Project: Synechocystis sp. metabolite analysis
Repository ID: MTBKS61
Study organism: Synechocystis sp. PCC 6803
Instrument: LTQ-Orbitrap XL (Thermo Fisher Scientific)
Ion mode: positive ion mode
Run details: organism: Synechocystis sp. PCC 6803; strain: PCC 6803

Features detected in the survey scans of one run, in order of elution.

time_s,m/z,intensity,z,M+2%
1075,1198.380,3.5e4,-,-
1077,198.062,8.0e4,-,-
1077,1180.259,4.1e4,-,-
1077,1128.981,3.9e4,-,-
1077,378.046,3.5e4,-,-
1078,292.114,1.2e5,-,-
1078,546.107,1.0e5,-,-
1078,1070.339,6.3e4,-,-
1078,600.087,6.2e4,-,-
1078,1351.359,4.0e4,-,-
1080,1075.369,1.0e5,1,-
1080,1074.087,5.3e4,-,-
1080,1074.838,4.4e4,-,-
1080,681.105,3.6e4,-,-
1080,782.159,3.5e4,-,-
1080,1097.351,3.3e4,-,-
1080,546.247,3.2e4,-,-
1082,552.190,1.5e5,1,-
1082,1431.780,9.2e4,-,-
1082,457.142,6.3e4,-,-
1082,194.067,6.1e4,-,-
1082,829.392,4.8e4,-,-
1082,1792.478,3.3e4,-,-
1084,530.208,1.4e5,1,-
1084,546.134,7.9e4,-,-
1084,235.185,6.7e4,-,-
1084,1070.589,5.8e4,-,-
1084,810.378,4.4e4,1,-
1084,810.952,4.1e4,-,-
1084,1070.840,4.1e4,-,-
1086,207.097,1.6e5,-,-
1086,1426.783,1.2e5,1,-
1086,1426.448,1.0e5,1,-
1086,568.131,6.1e4,-,-
1086,764.063,3.2e4,-,-
1086,1080.218,3.2e4,-,-
1086,641.154,3.2e4,-,-
1088,546.140,1.4e5,-,-
1088,547.155,9.9e4,-,-
1088,319.125,4.2e4,-,-
1090,592.137,5.0e4,-,-
1090,810.877,3.9e4,-,-
1090,320.109,3.3e4,-,-
1091,836.208,2.3e5,-,-
1091,680.101,2.0e5,-,-
1091,1427.117,1.0e5,-,-
1091,613.117,9.7e4,-,-
1091,688.109,9.0e4,-,-
1091,828.180,6.8e4,1,-
1091,880.172,6.7e4,-,-
1091,1431.446,5.4e4,-,-
1091,235.175,5.3e4,-,-
1091,1104.977,5.3e4,-,-
1091,235.186,4.7e4,-,-
1091,1422.119,4.5e4,-,-
1091,1381.369,4.5e4,-,-
1091,668.236,4.5e4,-,-
1091,338.075,4.2e4,-,-
1091,1083.629,3.8e4,-,-
1091,1069.837,3.8e4,-,-
1093,546.218,4.1e4,-,-
1095,806.198,2.1e5,1,8
1095,1194.987,1.4e5,3,-
1095,1078.838,4.4e4,-,-
1097,837.212,7.3e4,1,-
1097,1205.985,6.7e4,1,-
1097,534.937,3.8e4,-,-
1099,587.229,5.0e4,-,-
1099,955.435,4.9e4,-,-
1099,216.098,4.2e4,-,-
1099,431.167,4.2e4,-,-
1099,609.212,4.0e4,-,-
1101,598.184,1.7e5,1,-
1101,858.190,9.3e4,1,-
1101,1206.319,6.8e4,-,-
1101,850.162,6.1e4,-,-
1101,816.076,4.9e4,-,-
1103,332.075,8.7e4,-,-
1105,1437.446,2.1e5,1,-
1105,1438.114,1.2e5,-,-
1105,291.047,1.2e5,-,-
1105,335.011,1.1e5,-,-
1105,1078.336,8.4e4,-,-
1105,1758.669,7.5e4,1,47
1105,1206.653,5.4e4,-,-
1105,1137.973,5.0e4,-,-
1105,1138.306,3.8e4,-,-
1105,1303.478,3.6e4,-,-
1107,1437.780,1.5e5,-,-
1107,1436.777,8.8e4,-,-
1107,309.131,5.7e4,-,-
1107,1230.536,4.8e4,1,-
1107,1443.112,4.1e4,-,-
1107,1417.165,3.7e4,-,-
1107,174.938,3.5e4,-,-
1110,237.016,4.5e4,-,-
1110,955.936,4.0e4,2,-
1110,188.067,3.7e4,-,-
1112,1077.834,5.3e4,-,-
1112,508.188,5.1e4,-,-
1114,1437.111,1.7e5,-,-
1114,845.306,5.9e4,1,-
1114,1442.778,4.0e4,-,-
1114,797.269,3.8e4,-,-
1117,546.153,2.1e5,-,-
1117,497.161,1.6e5,1,-
1117,1200.319,7.2e4,-,-
1117,617.240,6.5e4,-,-
1117,909.226,6.4e4,1,-
1117,296.071,4.6e4,-,-
1117,1438.783,4.2e4,-,-
1117,818.914,3.5e4,-,-
1119,639.222,5.3e4,-,-
1119,550.118,3.5e4,-,-
1121,340.081,1.2e5,-,-
1121,1078.085,7.1e4,2,-
1121,294.939,5.8e4,-,-
1121,319.125,5.5e4,-,-
1121,900.992,4.3e4,-,-
1121,244.111,3.8e4,-,-
1121,248.088,3.7e4,-,-
1121,1081.220,3.3e4,-,-
1124,305.001,1.5e5,-,-
1124,1698.458,1.2e5,1,-
1124,1200.653,1.1e5,3,-
1124,242.925,6.5e4,-,-
1124,236.998,6.3e4,-,-
1124,262.103,5.5e4,-,-
1124,1442.443,4.1e4,-,-
1124,1205.650,3.9e4,-,-
1124,1140.302,3.8e4,-,-
1124,408.029,3.6e4,-,-
1124,1444.773,3.4e4,-,-
1124,1709.948,3.3e4,-,-
1126,362.926,3.8e4,-,-
1126,866.390,3.3e4,2,-
1129,226.951,2.1e5,-,-
1129,386.047,1.2e5,-,-
1129,454.149,4.7e4,-,-
1129,510.229,4.6e4,-,-
1131,849.482,7.5e4,-,-
1131,1280.501,4.7e4,-,-
1131,235.176,3.7e4,-,-
1131,372.988,3.5e4,-,-
1134,268.202,1.7e5,1,-
1134,849.983,1.7e5,-,-
1134,1698.959,1.2e5,1,-
1134,850.485,7.0e4,-,-
1134,692.125,5.0e4,-,-
1136,849.733,1.8e5,1,-
1136,228.057,1.2e5,-,-
1136,330.091,9.7e4,-,-
1136,1139.968,4.8e4,-,-
1136,523.103,4.4e4,-,-
1136,780.218,4.4e4,-,-
1136,1006.285,4.3e4,-,-
1136,721.154,4.2e4,-,-
1136,643.104,4.2e4,-,-
1136,306.093,3.7e4,-,-
1136,163.060,3.6e4,-,-
1139,996.327,2.2e5,1,-
1139,1125.334,2.0e5,1,-
1139,855.295,1.9e5,1,-
1139,1018.492,1.5e5,2,-
1139,236.043,1.3e5,-,-
1139,850.234,9.3e4,-,-
1139,984.303,9.1e4,1,-
1139,575.117,9.0e4,-,-
1139,699.172,8.3e4,-,-
1139,677.190,8.2e4,-,-
1139,724.262,6.4e4,-,-
1139,515.137,6.0e4,-,-
1139,220.068,5.8e4,-,-
1139,1025.434,4.4e4,-,-
1139,1040.290,3.4e4,-,-
1139,712.862,3.2e4,-,-
1141,786.205,1.4e5,1,-
1141,1018.309,1.1e5,-,-
1141,808.188,7.5e4,-,-
1141,546.147,6.1e4,-,-
1141,1697.956,5.9e4,-,-
1141,580.195,3.7e4,-,-
1141,439.153,3.4e4,-,-
1141,348.046,3.1e4,-,-
1144,624.137,1.7e5,1,-
1144,940.430,7.5e4,2,-
1144,547.160,6.8e4,-,-
1144,1147.317,6.3e4,-,-
1144,618.129,5.8e4,1,-
1144,335.074,3.2e4,-,-
1146,840.203,9.5e4,1,-
1146,1159.340,9.2e4,1,-
1146,638.111,4.9e4,-,-
1146,862.185,3.5e4,-,-
1148,949.219,1.3e5,1,-
1148,348.082,1.0e5,-,-
1148,1099.998,8.7e4,2,-
1148,1134.312,6.1e4,-,-
1148,393.037,5.8e4,-,-
1148,971.201,5.8e4,-,-
